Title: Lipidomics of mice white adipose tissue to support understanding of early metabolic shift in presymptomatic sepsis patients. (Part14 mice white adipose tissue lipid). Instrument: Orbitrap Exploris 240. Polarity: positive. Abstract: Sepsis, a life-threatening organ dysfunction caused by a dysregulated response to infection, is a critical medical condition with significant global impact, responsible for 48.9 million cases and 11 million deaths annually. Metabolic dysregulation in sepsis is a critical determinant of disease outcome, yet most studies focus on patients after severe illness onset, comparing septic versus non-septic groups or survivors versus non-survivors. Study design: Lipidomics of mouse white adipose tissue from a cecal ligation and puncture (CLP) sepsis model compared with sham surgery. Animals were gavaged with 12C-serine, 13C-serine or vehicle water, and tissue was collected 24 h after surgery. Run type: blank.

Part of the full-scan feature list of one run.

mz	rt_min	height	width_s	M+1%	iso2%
820.602	18.87	6.3e4	12	-	-
705.520	18.87	5.6e4	14	-	-
659.480	18.88	6.4e4	26	-	-
436.261	18.89	6.4e4	8	-	-
714.527	18.89	6.3e4	17	-	-
1100.812	18.89	5.5e4	7	-	-
413.266	18.89	4.8e4	39	-	-
806.595	18.90	8.4e4	12	-	-
726.531	18.90	7.5e4	4	-	-
658.477	18.90	5.3e4	9	-	-
232.092	18.90	5.1e4	12	-	-
597.224	18.90	5.1e4	14	-	-
745.456	18.90	5.0e4	6	-	-
735.537	18.91	8.4e4	8	77	-
624.138	18.91	8.2e4	41	-	-
1043.772	18.91	6.7e4	29	-	-
628.385	18.92	9.9e4	276	-	-
832.607	18.92	9.9e4	20	-	-
762.561	18.92	6.3e4	5	-	-
573.359	18.92	6.0e4	6	-	-
643.820	18.92	5.5e4	7	-	-
769.898	18.92	4.7e4	3	-	-
257.197	18.92	4.6e4	14	-	-
777.071	18.93	7.1e4	5	123	-
818.276	18.93	6.9e4	29	-	-
701.861	18.95	8.6e4	14	-	-
804.085	18.95	7.3e4	5	-	-
585.443	18.95	6.1e4	8	-	-
559.425	18.95	5.3e4	9	-	-
484.348	18.95	5.1e4	6	-	-
865.528	18.95	5.0e4	7	-	-
835.617	18.96	8.1e4	17	-	-
565.855	18.96	7.4e4	111	-	-
786.576	18.96	6.4e4	9	-	-
491.309	18.96	6.0e4	6	-	-
1020.771	18.96	6.0e4	7	-	-
570.423	18.96	5.8e4	16	-	-
749.548	18.97	8.6e4	28	-	-
682.515	18.97	7.3e4	12	-	-
876.638	18.97	6.2e4	10	-	-
794.581	18.97	5.9e4	7	-	-
333.300	18.97	5.4e4	25	-	-
666.687	18.97	5.2e4	51	-	-
611.628	18.97	5.0e4	9	-	-
934.029	18.97	4.9e4	9	-	-
402.358	18.97	4.8e4	14	-	-
249.185	18.97	4.7e4	4	-	-
357.147	18.98	1.0e5	85	-	-
757.556	18.98	8.1e4	16	-	-
909.556	18.98	6.7e4	18	-	-
855.971	18.98	6.7e4	19	-	-
734.530	18.98	6.7e4	21	-	-
740.885	18.98	5.5e4	6	-	-
607.960	18.98	5.3e4	50	-	-
710.520	18.99	7.6e4	14	-	-
1072.794	18.99	6.3e4	12	-	-
767.063	18.99	6.3e4	9	-	-
780.573	18.99	6.1e4	5	-	-
972.721	18.99	5.8e4	7	-	-
499.816	18.99	5.3e4	9	-	-
300.202	18.99	5.1e4	80	-	-
784.575	19.00	6.6e4	18	-	-
786.701	19.00	6.1e4	9	-	-
673.414	19.00	5.9e4	10	-	-
614.449	19.00	5.8e4	15	-	-
810.758	19.00	5.5e4	5	-	-
765.576	19.01	9.6e4	66	-	-
714.528	19.01	7.2e4	5	-	-
1091.744	19.01	6.2e4	39	-	-
568.348	19.01	6.1e4	33	-	-
587.868	19.01	5.8e4	19	-	-
905.659	19.01	5.5e4	5	-	-
789.483	19.01	5.1e4	16	-	-
911.663	19.01	5.0e4	9	-	-
571.430	19.01	4.7e4	4	-	-
623.804	19.02	8.6e4	19	-	-
920.559	19.02	6.2e4	16	-	-
726.534	19.02	5.7e4	3	-	-
658.477	19.02	4.7e4	7	-	-
798.927	19.03	6.7e4	20	-	-
891.650	19.03	5.7e4	4	-	-
631.393	19.03	5.7e4	12	-	-
788.578	19.04	9.4e4	8	-	-
656.494	19.04	6.7e4	91	-	-
488.396	19.04	6.7e4	64	-	-
800.715	19.04	6.2e4	25	-	-
446.121	19.04	5.0e4	14	-	-
529.414	19.04	4.7e4	17	-	-
1014.252	19.06	1.2e5	51	-	-
741.545	19.06	8.5e4	11	-	-
775.690	19.06	7.6e4	61	-	-
1008.731	19.06	6.7e4	16	-	-
744.653	19.06	6.5e4	5	-	-
385.179	19.06	6.2e4	118	-	-
615.454	19.06	5.9e4	29	-	-
806.591	19.07	7.2e4	7	-	-
718.530	19.07	6.3e4	16	-	-
914.013	19.07	5.6e4	14	-	-
746.561	19.08	9.1e4	58	-	-
285.928	19.08	6.4e4	26	-	-
811.604	19.09	1.2e5	24	-	-
861.632	19.09	8.5e4	8	-	-
972.389	19.09	6.5e4	22	-	-
653.408	19.09	5.3e4	7	-	-
520.436	19.09	5.0e4	8	-	-
733.547	19.10	1.1e5	42	-	-
865.528	19.10	6.6e4	13	-	-
920.668	19.10	4.9e4	4	-	-
614.484	19.11	1.9e5	459	-	-
898.168	19.11	1.2e5	66	-	-
875.318	19.11	1.0e5	11	-	-
956.210	19.11	9.7e4	47	-	-
789.078	19.11	7.1e4	5	-	-
595.372	19.11	6.8e4	5	-	-
1034.824	19.11	6.6e4	48	-	-
535.335	19.11	6.6e4	5	-	-
848.629	19.11	6.4e4	20	-	-
1100.814	19.11	6.2e4	10	-	-
876.640	19.11	5.6e4	7	-	-
728.536	19.12	7.5e4	10	-	-
798.927	19.12	7.1e4	10	-	-
569.420	19.12	6.4e4	26	-	-
796.744	19.12	5.6e4	16	-	-
617.385	19.12	5.1e4	5	-	-
365.105	19.12	4.7e4	7	-	-
772.568	19.13	9.1e4	16	-	-
794.082	19.13	7.9e4	7	84	-
895.663	19.13	6.1e4	9	-	-
553.408	19.13	5.4e4	17	-	-
952.578	19.14	1.0e5	186	-	-
786.576	19.14	8.1e4	20	-	-
847.619	19.14	7.8e4	50	-	-
705.521	19.14	7.4e4	8	-	-
590.551	19.14	7.1e4	148	-	-
779.578	19.14	6.1e4	7	-	-
1130.835	19.14	5.5e4	11	-	-
1246.419	19.14	5.3e4	5	-	-
549.416	19.15	1.0e5	40	-	-
1042.771	19.15	9.2e4	14	77	-
832.608	19.15	8.6e4	14	84	-
436.261	19.15	5.8e4	15	-	-
612.469	19.15	5.2e4	5	-	-
406.389	19.15	4.7e4	3	-	-
666.002	19.16	1.1e5	21	-	-
445.346	19.16	1.0e5	105	-	-
760.225	19.16	9.4e4	17	-	-
830.610	19.16	7.9e4	27	-	-
663.166	19.16	6.4e4	7	-	-
1041.635	19.16	6.1e4	11	-	-
849.631	19.16	5.9e4	6	-	-
744.654	19.16	4.8e4	11	-	-
789.577	19.17	1.0e5	34	-	-
759.673	19.17	9.1e4	89	-	-
498.452	19.17	6.9e4	213	-	-
238.099	19.17	6.2e4	11	-	-
799.589	19.17	5.9e4	7	-	-
821.503	19.17	5.1e4	11	-	-
723.582	19.17	5.0e4	20	-	-
369.429	19.17	4.8e4	30	-	-
757.556	19.19	7.9e4	13	-	-
993.743	19.19	7.0e4	77	-	-
726.532	19.19	6.9e4	11	-	-
777.237	19.19	5.8e4	7	-	-
792.575	19.19	5.4e4	11	-	-
541.450	19.19	5.3e4	60	-	-
585.477	19.19	5.2e4	7	-	-
447.904	19.19	5.2e4	20	-	-
1080.791	19.19	4.7e4	11	-	-
1043.273	19.20	8.6e4	91	-	-
875.986	19.20	8.5e4	66	-	-
809.592	19.20	7.3e4	5	-	-
491.309	19.20	5.5e4	25	-	-
402.358	19.20	5.4e4	5	-	-
931.678	19.20	5.2e4	4	-	-
856.639	19.22	9.0e4	5	-	-
817.943	19.22	8.6e4	52	-	-
991.734	19.22	6.9e4	7	-	-
882.643	19.22	6.4e4	7	-	-
568.348	19.22	5.0e4	7	-	-
287.200	19.23	1.1e5	141	-	-
796.583	19.23	7.1e4	13	-	-
1014.752	19.23	6.8e4	4	-	-
549.918	19.23	6.0e4	7	-	-
699.515	19.23	5.8e4	13	-	-
498.363	19.23	5.7e4	6	-	-
781.582	19.24	1.5e5	103	-	-
730.535	19.24	1.2e5	5	-	-
1034.678	19.24	1.1e5	266	-	-
607.459	19.24	9.3e4	11	-	-
770.566	19.24	6.3e4	14	-	-
767.065	19.24	5.8e4	9	-	-
573.359	19.24	5.5e4	17	-	-
817.276	19.25	7.6e4	29	-	-
898.668	19.26	8.3e4	114	-	-
834.616	19.26	7.9e4	18	-	-
469.393	19.27	7.1e4	172	-	-
965.714	19.27	7.0e4	27	-	-
406.389	19.27	5.8e4	10	-	-
499.816	19.27	5.4e4	5	-	-
836.958	19.29	1.1e5	17	-	-
820.601	19.29	7.0e4	30	-	-
952.703	19.29	5.5e4	13	-	-
1072.796	19.29	5.3e4	5	-	-
636.980	19.29	5.1e4	12	-	-
286.311	19.29	4.9e4	11	-	-
682.514	19.30	6.3e4	18	-	-
477.302	19.30	6.1e4	13	-	-
492.405	19.30	6.1e4	41	-	-
775.066	19.30	5.0e4	7	-	-
701.192	19.31	1.3e5	6	-	-
868.646	19.31	1.3e5	141	-	-
856.637	19.31	7.8e4	11	-	-
1063.785	19.31	7.3e4	94	-	-
736.039	19.31	5.5e4	6	-	-
617.385	19.31	4.7e4	7	-	-
710.521	19.32	6.9e4	5	-	-
809.593	19.32	6.7e4	7	-	-
691.507	19.32	6.3e4	39	-	-
748.216	19.32	6.0e4	3	-	-
1159.356	19.32	5.7e4	17	-	-
614.449	19.32	5.0e4	7	-	-
362.369	19.32	5.0e4	5	-	-
762.561	19.33	8.5e4	27	-	-
205.086	19.33	5.2e4	41	-	-
953.376	19.33	4.9e4	7	-	-
611.185	19.33	4.9e4	16	-	-
927.689	19.34	9.4e4	64	-	-
497.424	19.34	7.0e4	188	-	-
997.609	19.34	5.6e4	13	-	-
559.425	19.34	5.5e4	28	-	-
728.536	19.34	5.1e4	8	-	-
705.521	19.35	9.7e4	16	-	-
934.681	19.35	6.6e4	7	-	-
1101.814	19.35	6.0e4	15	-	-
508.457	19.35	6.0e4	18	-	-
740.888	19.35	5.7e4	4	-	-
529.414	19.35	4.9e4	4	-	-
933.360	19.35	4.8e4	10	-	-
571.429	19.36	5.2e4	21	-	-
1041.635	19.36	4.9e4	14	-	-
789.483	19.36	4.7e4	11	-	-
859.628	19.37	7.6e4	6	-	-
659.481	19.37	6.3e4	11	-	-
573.359	19.37	5.4e4	14	-	-
914.347	19.38	7.4e4	96	-	-
719.536	19.38	7.4e4	18	-	-
792.572	19.38	7.0e4	12	-	-
1071.792	19.38	6.7e4	61	142	-
787.077	19.38	6.7e4	6	-	-
356.909	19.38	5.1e4	20	-	-
662.833	19.40	1.2e5	68	-	-
757.556	19.40	6.2e4	11	-	-
595.372	19.40	4.8e4	18	-	-
535.335	19.41	6.7e4	16	-	-
953.042	19.41	6.1e4	9	-	-
784.573	19.41	5.2e4	4	-	-
687.507	19.42	1.2e5	32	-	-
832.608	19.42	8.6e4	14	-	-
1100.813	19.42	6.5e4	32	-	-
477.302	19.42	5.1e4	5	-	-
803.590	19.43	1.4e5	4	-	-
604.791	19.43	8.9e4	49	-	-
767.562	19.43	7.5e4	18	-	-
765.225	19.43	7.1e4	3	-	-
972.720	19.43	7.0e4	15	-	-
557.348	19.43	7.0e4	9	-	-
573.441	19.43	5.7e4	13	-	-
740.221	19.44	1.3e5	24	-	-
609.381	19.44	7.7e4	26	64	-
978.762	19.44	7.3e4	223	-	-
624.138	19.44	6.9e4	20	-	-
891.649	19.44	6.9e4	11	-	-
673.414	19.44	6.6e4	13	-	-
953.582	19.44	6.3e4	47	-	-
895.000	19.45	9.9e4	19	-	-
743.546	19.45	9.8e4	31	-	-
777.234	19.45	8.6e4	12	128	-
749.548	19.45	6.9e4	5	-	-
1076.764	19.45	6.7e4	37	-	-
821.601	19.45	6.5e4	6	-	-
765.060	19.45	6.0e4	7	-	-
674.505	19.45	5.7e4	29	-	-
833.508	19.45	5.5e4	9	-	-
791.589	19.46	1.1e5	26	-	-
436.261	19.46	6.6e4	104	-	-
934.029	19.46	6.4e4	28	-	-
818.275	19.46	5.8e4	5	-	-
485.388	19.46	5.6e4	4	-	-
658.477	19.46	5.3e4	9	-	-
513.322	19.47	7.0e4	50	-	-
783.575	19.47	5.7e4	3	-	-
516.374	19.47	5.7e4	16	-	-
909.555	19.47	5.6e4	32	-	-
801.589	19.48	7.0e4	5	-	-
446.121	19.48	5.2e4	19	-	-
853.623	19.48	5.1e4	6	-	-
298.347	19.49	5.6e4	33	-	-
1080.793	19.49	4.9e4	22	-	-
760.551	19.50	9.3e4	22	-	-
835.617	19.50	8.2e4	11	-	-
796.583	19.50	7.2e4	9	-	-
825.604	19.50	6.9e4	6	-	-
965.714	19.50	5.7e4	7	-	-
584.358	19.50	5.0e4	12	-	-
706.523	19.50	4.8e4	5	-	-
1129.833	19.52	7.4e4	22	-	-
543.842	19.52	5.6e4	37	-	-
603.453	19.52	5.1e4	9	-	-
770.064	19.52	5.0e4	7	-	-
695.520	19.53	7.6e4	28	-	-
718.530	19.53	6.1e4	39	-	-
508.457	19.53	5.0e4	13	-	-
661.496	19.54	7.5e4	42	-	-
894.663	19.54	6.9e4	28	-	-
796.084	19.54	5.4e4	6	-	-
682.514	19.54	5.2e4	4	-	-
1071.792	19.54	5.2e4	8	-	-
800.716	19.54	5.0e4	7	-	-
587.868	19.54	5.0e4	12	-	-
565.354	19.55	1.1e5	108	-	-
869.648	19.55	9.1e4	22	-	-
956.708	19.55	7.2e4	33	-	-
477.301	19.56	7.5e4	5	-	-
964.584	19.56	6.3e4	6	-	-
673.494	19.56	6.3e4	4	-	-
491.309	19.56	5.5e4	14	-	-
413.266	19.56	5.1e4	30	-	-
662.498	19.57	1.2e5	11	-	-
437.875	19.57	6.5e4	81	-	-
1072.793	19.57	5.4e4	9	-	-
806.593	19.58	6.7e4	11	-	-
734.528	19.58	6.2e4	7	-	-
643.820	19.58	5.9e4	6	-	-
387.214	19.58	5.5e4	19	-	-
783.578	19.58	5.4e4	8	-	-
611.185	19.58	5.2e4	14	-	-
500.379	19.58	5.1e4	20	-	-
571.429	19.59	5.4e4	10	-	-
838.615	19.59	5.1e4	4	-	-
835.619	19.60	7.8e4	11	-	-
691.506	19.60	6.1e4	8	-	-
972.721	19.60	5.5e4	4	-	-
779.580	19.61	6.6e4	7	-	-
601.374	19.61	5.2e4	5	-	-
784.243	19.61	5.2e4	7	-	-
673.414	19.61	5.1e4	6	-	-
776.573	19.62	1.1e5	93	-	-
372.244	19.62	9.0e4	200	-	-
285.154	19.62	6.5e4	43	-	-
333.300	19.62	6.3e4	45	-	-
615.455	19.62	6.1e4	5	-	-
609.882	19.62	6.1e4	4	-	-
983.717	19.62	5.1e4	6	-	-
772.568	19.64	1.1e5	22	-	-
372.102	19.64	7.3e4	85	-	-
578.437	19.64	6.6e4	23	84	-
469.295	19.64	5.8e4	20	-	-
466.374	19.64	5.6e4	9	-	-
700.520	19.64	5.5e4	22	-	-
745.456	19.64	4.9e4	12	-	-
891.648	19.64	4.8e4	11	-	-
837.291	19.65	8.4e4	42	-	-
844.617	19.65	7.9e4	9	-	-
788.577	19.65	7.8e4	16	-	-
464.431	19.65	7.7e4	275	-	-
767.560	19.65	6.8e4	6	-	-
833.606	19.65	6.5e4	17	-	-
406.389	19.65	5.0e4	13	-	-
758.222	19.66	1.3e5	18	-	-
719.534	19.66	7.5e4	7	-	-
965.714	19.66	6.8e4	14	-	-
819.595	19.66	6.6e4	8	-	-
413.266	19.66	6.1e4	15	-	-
820.601	19.66	5.8e4	8	-	-
658.477	19.66	5.2e4	8	-	-
363.310	19.66	5.1e4	22	-	-
703.508	19.66	4.9e4	3	-	-
770.565	19.67	8.1e4	6	-	-
801.588	19.67	8.1e4	8	-	-
446.296	19.67	4.9e4	22	-	-
666.688	19.67	4.8e4	7	-	-
291.253	19.67	4.7e4	8	-	-
855.971	19.68	6.3e4	17	-	-
1130.335	19.69	7.4e4	18	-	-
659.514	19.69	5.9e4	20	-	-
237.083	19.69	5.3e4	30	-	-
520.395	19.69	4.8e4	7	-	-
815.597	19.70	7.0e4	5	-	-
804.086	19.70	6.1e4	7	-	-
734.050	19.70	5.5e4	7	-	-
251.000	19.70	5.0e4	33	-	-
663.166	19.71	7.8e4	28	-	-
798.926	19.71	6.3e4	16	-	-
674.504	19.71	5.9e4	21	-	-
760.057	19.71	5.7e4	5	-	-
949.689	19.72	7.5e4	5	-	-
865.529	19.72	5.6e4	26	-	-
741.544	19.72	5.6e4	5	-	-
516.374	19.72	5.5e4	22	-	-
238.099	19.72	4.8e4	16	-	-
